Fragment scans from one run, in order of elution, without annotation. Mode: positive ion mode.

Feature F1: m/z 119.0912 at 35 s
m/z,Abundance
96.9954,437
119.0918,999

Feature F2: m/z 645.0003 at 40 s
m/z,Abundance
381.7623,441
396.8280,372
401.3460,372
419.8818,395
456.8269,372
521.3409,465
527.9258,441
558.6862,511
566.2995,999
589.7806,418
601.6528,558
640.6499,511

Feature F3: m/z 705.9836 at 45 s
m/z,Abundance
83.0228,120
125.9863,88
293.2518,79
336.9519,55
366.7025,85
407.1588,76
474.8092,61
499.8535,79
517.6229,79
596.3729,53
597.4680,64
602.0259,70
610.9131,82
616.4034,96
636.0684,82
644.0139,999
645.0178,146
646.4413,96
705.9873,93

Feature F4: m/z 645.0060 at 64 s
m/z,Abundance
236.0381,486
252.8589,729
307.8155,891
341.2388,756
354.8963,648
354.9674,675
357.2276,864
366.9110,540
393.0629,486
396.7635,999
405.0104,756
409.8287,432
495.5764,864
542.6420,594
586.9464,837
599.3026,702
602.0142,486
603.3595,459
625.9205,486
630.7355,675

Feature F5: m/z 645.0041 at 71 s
m/z,Abundance
231.8751,657
276.9117,946
332.7705,447
354.8127,657
377.2699,578
398.9141,500
476.8083,736
495.8474,631
527.3837,815
557.6682,447
565.4441,500
594.5945,788
595.6995,500
645.0057,999

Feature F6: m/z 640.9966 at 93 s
m/z,Abundance
252.0668,459
316.8906,648
326.8585,486
368.7462,999
406.7620,783
457.0367,756
464.2944,675
476.7274,783
535.8044,945
555.7006,594
579.1744,702
612.7046,810
616.7896,432
637.4108,432

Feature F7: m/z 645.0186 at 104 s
m/z,Abundance
222.9481,372
244.9383,431
291.9700,352
301.8523,607
383.8254,450
453.7212,431
550.8676,431
566.8499,392
585.1369,392
606.7725,372
611.7670,431
621.9955,313
625.1566,489
628.1015,372
641.2664,352
643.0138,470
645.0134,999

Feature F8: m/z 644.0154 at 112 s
m/z,Abundance
186.0288,41
222.0565,41
223.9329,41
286.9261,51
346.3031,64
395.8292,39
523.0212,41
526.9489,49
530.9965,51
548.8422,66
561.0554,35
571.2418,33
580.8693,43
600.3837,31
602.0192,84
612.7809,68
629.3145,41
631.5022,70
641.0112,111
644.0094,999

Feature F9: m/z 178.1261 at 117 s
m/z,Abundance
84.9615,999
91.0554,666
96.9347,381
117.0726,452
119.0344,690
136.9274,737
159.0048,666

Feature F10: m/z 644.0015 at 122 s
m/z,Abundance
118.9724,321
257.8149,482
268.9218,393
341.2536,678
355.1970,482
387.3202,482
404.0471,446
404.1887,589
452.8248,482
483.7664,393
497.9879,357
504.2242,553
533.7745,625
551.8050,428
591.7864,482
602.0094,321
619.1974,446
636.0315,393
641.0019,999
641.2419,286

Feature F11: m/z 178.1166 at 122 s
m/z,Abundance
91.0563,883
92.0576,435
119.0486,999
120.0519,333
158.9609,295

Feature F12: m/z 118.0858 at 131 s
m/z,Abundance
117.9787,50
118.0868,999

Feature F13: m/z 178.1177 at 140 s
m/z,Abundance
84.9599,351
114.9726,243
119.0497,999
120.0509,824
125.9640,405
136.9468,230
150.0148,486
154.9453,324
158.9624,257
172.8971,311

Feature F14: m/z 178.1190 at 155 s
m/z,Abundance
91.0554,96
116.0700,86
149.9411,67
154.0350,112
154.9343,83
167.0210,61
178.1226,999

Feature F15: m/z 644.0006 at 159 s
m/z,Abundance
80.9483,649
124.0350,649
187.0228,574
316.9765,500
333.2080,525
340.2346,424
416.9453,500
436.8887,874
453.4134,550
462.8631,749
505.1646,449
510.7441,574
533.0435,424
566.9417,999
568.8615,574
568.9541,525
572.9787,649
602.0354,474
602.9957,399
610.8851,599
617.6627,474
637.0956,474
638.9612,624

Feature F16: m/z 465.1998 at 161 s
m/z,Abundance
202.9173,30
227.0739,32
246.0829,33
259.1194,30
269.9626,59
332.1723,27
332.2135,42
382.8961,27
407.1946,121
408.1853,24
435.9988,33
436.8875,24
439.1651,35
441.8240,64
445.2326,38
465.1935,999

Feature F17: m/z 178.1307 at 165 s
m/z,Abundance
84.9622,416
119.0496,999
131.9274,354
148.9800,583
149.0145,437
161.1000,416

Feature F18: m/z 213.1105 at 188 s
m/z,Abundance
131.9304,83
136.0763,67
145.0373,58
145.9367,115
147.0805,90
149.9387,61
149.9518,80
158.9816,67
172.9471,96
173.9542,99
176.0004,90
185.0260,93
189.0005,77
191.1000,86
197.1109,67
213.1086,999

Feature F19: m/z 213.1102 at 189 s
m/z,Abundance
99.9880,92
115.0538,76
161.0660,105
162.0157,135
172.9607,59
186.0883,59
213.1097,999

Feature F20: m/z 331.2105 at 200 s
m/z,Abundance
84.9593,46
120.9688,60
149.1357,32
163.1166,50
220.1005,44
227.1732,62
234.0794,103
262.8582,58
263.0837,44
266.8195,48
285.8979,42
307.2071,32
309.6736,54
313.1615,60
329.1964,177
331.2119,999

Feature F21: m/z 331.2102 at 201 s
m/z,Abundance
151.0650,70
219.1007,55
224.9366,53
227.2086,108
250.9424,57
253.0632,48
261.2207,44
263.0586,72
283.0955,46
284.8993,57
288.9262,68
303.8735,42
304.1698,55
306.1901,50
309.8769,44
310.9471,40
314.0839,90
328.8289,46
329.0946,57
329.1588,50
329.1890,241
331.2098,999

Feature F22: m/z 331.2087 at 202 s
m/z,Abundance
99.0426,93
100.9911,70
102.8745,51
117.0718,77
132.9862,106
211.1319,77
227.2082,64
250.9395,80
263.9704,99
272.8771,64
284.9127,83
295.0610,67
308.8622,106
329.1920,279
329.2484,64
331.2078,999

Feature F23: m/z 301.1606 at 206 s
m/z,Abundance
95.0865,82
151.1452,128
162.9225,55
187.1175,128
193.0149,58
202.9590,67
204.0528,97
212.9475,100
228.8895,61
232.1318,58
235.9061,55
239.1632,79
253.1386,82
254.9351,85
261.0299,82
280.0561,61
281.9324,109
283.1880,170
284.0496,70
288.9067,103
299.1346,91
301.1616,999

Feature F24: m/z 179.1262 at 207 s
m/z,Abundance
91.0538,372
95.9748,244
119.0493,651
133.0990,279
136.9299,500
139.9476,325
142.9700,372
151.0883,244
155.9700,372
156.9330,256
159.0372,302
167.0332,256
175.9978,348
179.1250,999

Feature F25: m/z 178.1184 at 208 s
m/z,Abundance
91.0507,147
117.0642,152
119.0318,141
119.0497,999
145.9927,152
154.9420,201
154.9830,114
158.9607,163
159.1167,141
172.9490,141

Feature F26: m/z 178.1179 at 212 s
m/z,Abundance
105.0683,474
119.0482,999
136.9289,269
151.9040,615
153.9762,243
172.9477,346

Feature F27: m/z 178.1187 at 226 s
m/z,Abundance
92.0555,230
97.9918,159
119.0485,999
134.9230,212
134.9602,230
165.9710,371
167.0201,186

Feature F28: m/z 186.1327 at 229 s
m/z,Abundance
79.0203,68
93.0376,122
107.0489,127
117.9779,47
121.0674,83
140.9907,52
142.9735,73
143.9953,75
145.1025,226
146.9627,73
154.0479,91
161.0970,62
161.9706,52
163.1148,999
163.9470,81
165.1167,81
172.9503,49
181.0154,47
181.1283,552
181.9504,101
186.1327,211

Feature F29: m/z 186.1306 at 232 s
m/z,Abundance
75.0259,69
79.0231,51
94.0383,85
107.0532,80
119.9741,64
121.0658,62
126.0507,69
127.0908,51
138.9798,77
143.9224,95
145.0944,74
145.9273,90
147.1031,59
149.9390,46
153.9572,123
163.1165,999
163.1491,69
164.1179,134
165.2087,44
174.9706,44
180.0092,77
181.0832,108
181.1220,329
182.1264,69
186.1294,118

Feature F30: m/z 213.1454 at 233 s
m/z,Abundance
89.0582,93
97.0619,75
144.0009,148
149.9432,64
158.0345,98
172.9558,72
181.0770,58
184.9211,67
186.9423,78
189.9600,84
195.1154,49
206.9642,98
213.1445,999

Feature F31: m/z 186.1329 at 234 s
m/z,Abundance
79.0225,87
93.0214,84
107.0499,54
108.9595,127
110.1095,111
117.9782,101
123.1123,70
125.9630,64
127.0897,80
128.0953,114
145.1024,325
146.1025,64
149.0001,107
161.9676,80
163.1130,999
165.1091,64
179.9525,57
181.1264,235
182.1337,107
186.1305,365

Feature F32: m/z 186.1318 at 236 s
m/z,Abundance
75.0258,55
83.0881,105
93.0350,124
102.9572,79
116.9750,58
119.0342,87
121.0673,89
122.0730,58
127.1015,139
128.0950,87
139.0746,50
153.0202,66
157.1181,53
162.0085,45
163.1147,999
163.8124,42
164.1180,89
181.1303,171
181.9494,89
186.1330,195

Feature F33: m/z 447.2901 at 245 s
m/z,Abundance
101.0942,55
119.0124,79
126.9731,69
135.1220,129
167.0255,67
177.1036,55
195.9812,74
197.0518,55
206.9500,55
211.0311,64
249.0439,52
261.8944,74
283.1727,104
284.9540,92
325.0483,74
339.8261,52
379.0285,89
380.8033,62
400.0219,59
405.0672,67
406.4462,59
406.9606,47
410.9816,92
413.9249,55
434.4874,55
441.8835,42
445.2899,82
447.2896,999

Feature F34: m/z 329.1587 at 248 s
m/z,Abundance
134.0859,84
175.0165,81
201.9978,155
208.9519,121
245.8891,84
253.1504,71
283.1528,161
305.9495,74
306.9727,54
311.8462,101
323.9013,124
325.0201,104
329.1578,999

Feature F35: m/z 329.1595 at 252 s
m/z,Abundance
178.1140,59
187.0039,71
232.8767,47
250.9842,94
269.9151,53
283.0889,91
283.1525,47
289.1472,59
306.8765,65
316.0008,65
327.1974,74
329.1579,999

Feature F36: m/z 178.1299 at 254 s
m/z,Abundance
118.9472,302
119.0521,999
126.9704,329
141.9602,263
155.9727,684

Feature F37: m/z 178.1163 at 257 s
m/z,Abundance
91.0537,999
119.0509,838
173.0425,612

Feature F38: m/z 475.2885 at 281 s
m/z,Abundance
159.0025,88
176.9632,57
189.0496,63
223.0026,94
233.0728,63
251.0261,53
253.0024,57
265.1046,53
269.9374,75
315.1764,79
355.1829,85
371.9698,66
378.9737,57
390.9186,69
399.8259,85
412.7271,57
429.2790,85
434.8525,82
449.0218,57
473.1732,57
475.2914,999

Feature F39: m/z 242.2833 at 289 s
m/z,Abundance
85.0995,163
109.0603,58
193.1531,142
210.9000,87
223.1387,55
231.2928,74
242.2817,999

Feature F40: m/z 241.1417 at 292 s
m/z,Abundance
83.0861,157
196.9386,170
197.9471,232
224.9522,151
229.9644,195
241.1431,999

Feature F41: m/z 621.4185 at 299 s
m/z,Abundance
212.9141,51
243.9412,87
245.9380,86
246.9209,70
247.9317,69
254.9282,59
267.9441,53
269.9363,72
274.9319,83
287.9440,91
289.9425,106
290.9295,101
291.9370,70
311.9464,56
329.9558,59
331.9530,147
333.9490,52
351.9623,75
353.9504,67
393.9700,149
413.9783,98
415.9712,88
455.9880,118
475.9945,109
477.9891,199
540.0052,434
558.0172,119
621.4179,999

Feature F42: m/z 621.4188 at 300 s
m/z,Abundance
212.9166,49
243.9421,57
245.9376,146
246.9214,102
247.9339,110
265.9439,51
267.9417,53
269.9368,50
274.9335,64
285.9507,38
287.9476,80
288.9298,35
289.9420,72
290.9292,54
311.9493,47
329.9598,41
331.9543,118
332.9345,35
373.9688,39
393.9728,104
413.9758,47
415.9712,55
455.9872,90
475.9920,87
477.9847,72
540.0048,234
558.0150,74
621.4205,999

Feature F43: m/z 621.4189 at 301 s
m/z,Abundance
232.9205,37
243.9422,69
245.9373,81
246.9211,42
247.9326,73
265.9441,39
267.9397,37
285.9543,46
287.9496,51
289.9422,70
290.9243,59
291.9386,49
309.9530,53
311.9444,64
329.9585,39
331.9546,135
351.9593,75
352.9426,44
393.9692,104
413.9777,95
415.9701,67
455.9885,82
475.9936,94
477.9883,88
540.0073,233
541.0170,38
558.0159,88
621.4174,999

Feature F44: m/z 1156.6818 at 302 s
m/z,Abundance
184.1725,86
204.0991,88
212.1641,370
328.1711,58
338.2060,101
345.1797,91
356.2260,148
407.2327,62
425.2450,175
426.2359,90
443.2480,200
458.2558,64
488.2683,135
538.3220,166
539.3307,67
556.3363,148
601.3425,86
602.3718,80
669.4208,198
714.3846,62
752.4504,77
801.4574,58
802.5020,68
858.4910,95
945.4509,62
945.5171,276
946.5389,133
1156.6862,999

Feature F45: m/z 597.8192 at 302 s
m/z,Abundance
81.0684,106
87.0432,116
99.0786,92
117.0926,620
171.0781,95
175.1309,426
177.0661,170
178.9789,92
201.0451,119
233.1755,160
278.1573,133
291.2217,218
301.1508,92
323.1721,106
325.1089,112
325.1483,116
325.6664,136
328.6692,119
331.1885,102
407.2208,140
453.2167,95
468.7350,109
518.2721,95
522.2574,109
529.9913,106
564.4055,95
595.2252,102
597.8248,999

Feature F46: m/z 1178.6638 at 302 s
m/z,Abundance
303.9263,105
310.1369,109
352.1603,131
358.1653,105
443.1317,109
474.7762,118
518.2679,96
541.0176,100
548.7751,96
610.7634,131
641.3271,100
643.3948,100
662.6857,109
736.4346,105
757.1609,118
833.5088,140
844.4930,126
880.5799,118
970.2383,148
1058.9899,122
1065.6097,113
1067.5964,122
1080.9517,100
1094.9004,161
1134.6077,100
1176.1145,105
1176.7830,100
1178.6624,999

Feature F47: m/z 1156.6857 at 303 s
m/z,Abundance
212.1620,77
232.0982,114
327.1647,176
338.2038,118
356.2225,106
411.2126,63
425.2390,267
426.2322,77
441.6536,72
443.2554,226
448.2574,72
470.2585,64
488.2660,212
489.2795,63
538.3215,176
539.3337,94
541.3003,64
556.3427,63
601.3672,110
669.4175,373
670.4246,152
801.4803,78
858.5018,143
859.4974,66
945.5347,224
946.5266,112
1138.6619,106
1156.6826,999

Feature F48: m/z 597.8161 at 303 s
m/z,Abundance
101.0960,114
115.0769,190
117.0892,279
167.0148,124
175.1331,444
214.0524,93
219.1096,93
233.1764,83
271.0797,103
291.2165,293
293.0802,117
299.2025,90
313.1645,90
352.1194,96
356.2249,107
399.1920,90
415.2570,83
417.2322,90
468.7434,86
478.2449,131
493.2433,100
523.2707,114
549.7677,96
560.2347,96
564.7980,90
581.3218,93
588.8177,138
597.8175,999

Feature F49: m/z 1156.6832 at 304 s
m/z,Abundance
199.0779,93
205.0178,86
212.1710,96
213.1652,154
232.0938,102
299.1911,106
327.1799,109
339.1638,118
380.2380,93
406.2369,109
407.2337,122
425.2341,163
426.2495,189
443.2574,199
458.2193,122
538.3248,131
541.2945,118
552.2024,109
556.3228,163
659.4167,106
750.4450,106
760.5438,128
945.5364,253
945.6542,86
946.5462,166
1138.6957,96
1139.6758,131
1156.6812,999

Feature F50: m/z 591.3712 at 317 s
m/z,Abundance
136.9718,99
141.0315,83
171.0809,89
190.9200,80
245.9693,86
257.1479,64
313.1985,105
333.1612,77
346.0360,67
348.9924,64
424.8204,80
432.0568,124
501.1737,83
521.1358,61
521.9494,77
523.0814,54
543.9919,83
545.3514,70
547.2096,61
589.3406,77
591.3722,999

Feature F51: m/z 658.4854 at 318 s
m/z,Abundance
99.9866,45
115.0768,77
117.0906,763
118.0959,191
175.1330,999
176.1404,46
233.1735,412
234.1857,64
283.1514,60
291.2204,253
301.1669,47
349.2527,59
350.2599,43
407.2990,63
447.3241,57
483.3614,56
599.4473,54
619.4653,61

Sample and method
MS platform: maXis
Study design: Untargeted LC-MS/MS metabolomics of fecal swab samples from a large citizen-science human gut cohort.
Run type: blank
Dataset: AmericanGut3K dataset
